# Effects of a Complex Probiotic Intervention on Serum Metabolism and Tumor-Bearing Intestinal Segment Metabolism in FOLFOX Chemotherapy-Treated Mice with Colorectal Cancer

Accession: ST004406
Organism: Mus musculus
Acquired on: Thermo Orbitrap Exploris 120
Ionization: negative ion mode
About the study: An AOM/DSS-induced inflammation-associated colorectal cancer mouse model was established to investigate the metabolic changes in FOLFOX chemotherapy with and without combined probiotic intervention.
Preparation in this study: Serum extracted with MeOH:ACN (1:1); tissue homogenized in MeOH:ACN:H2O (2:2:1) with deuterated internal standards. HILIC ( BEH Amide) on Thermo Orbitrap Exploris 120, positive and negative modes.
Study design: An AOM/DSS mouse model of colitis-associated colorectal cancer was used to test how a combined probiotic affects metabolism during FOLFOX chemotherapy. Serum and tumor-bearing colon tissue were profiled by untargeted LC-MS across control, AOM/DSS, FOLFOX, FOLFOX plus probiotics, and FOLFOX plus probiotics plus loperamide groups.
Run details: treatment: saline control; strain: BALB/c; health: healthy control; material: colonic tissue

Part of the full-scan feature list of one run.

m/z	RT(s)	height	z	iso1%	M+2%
243.045	72	4.6e5	-	-	-
228.977	72	4.1e5	-	-	-
342.076	72	4.1e5	-	-	-
152.035	72	3.9e5	-	-	-
286.924	72	3.4e5	-	-	-
110.024	72	3.4e5	-	-	-
126.987	72	3.0e5	-	-	-
130.889	72	3.0e5	-	-	-
382.054	72	3.0e5	-	-	-
270.074	72	2.8e5	-	-	-
296.053	72	2.6e5	-	-	-
244.058	72	2.5e5	-	-	-
1016.678	72	2.4e5	-	-	-
112.012	72	1.9e5	-	-	-
384.246	72	1.9e5	-	-	-
871.342	72	1.8e5	-	-	-
123.975	72	1.5e5	-	-	-
279.053	72	1.9e6	-	-	-
340.079	72	1.2e6	-	-	-
205.028	72	1.1e6	-	-	-
208.001	72	7.0e5	-	-	-
243.008	72	7.0e5	-	-	-
365.208	72	5.4e5	-	-	-
199.037	72	4.9e5	-	-	-
100.012	72	3.6e5	-	-	-
572.479	72	3.2e5	-	-	-
155.020	72	3.0e5	-	-	-
304.895	72	2.7e5	-	-	-
266.921	72	2.7e5	-	-	-
240.019	72	2.1e5	-	-	-
193.024	72	1.8e5	-	-	-
319.239	72	1.4e5	-	-	-
308.000	72	1.4e5	-	-	-
223.996	73	1.8e6	1	11	37
92.025	73	1.4e6	-	-	-
277.013	73	4.1e5	-	-	-
198.026	73	3.9e5	-	-	-
172.024	73	3.6e5	-	-	-
261.018	73	3.1e5	-	-	-
128.892	73	2.9e5	-	-	-
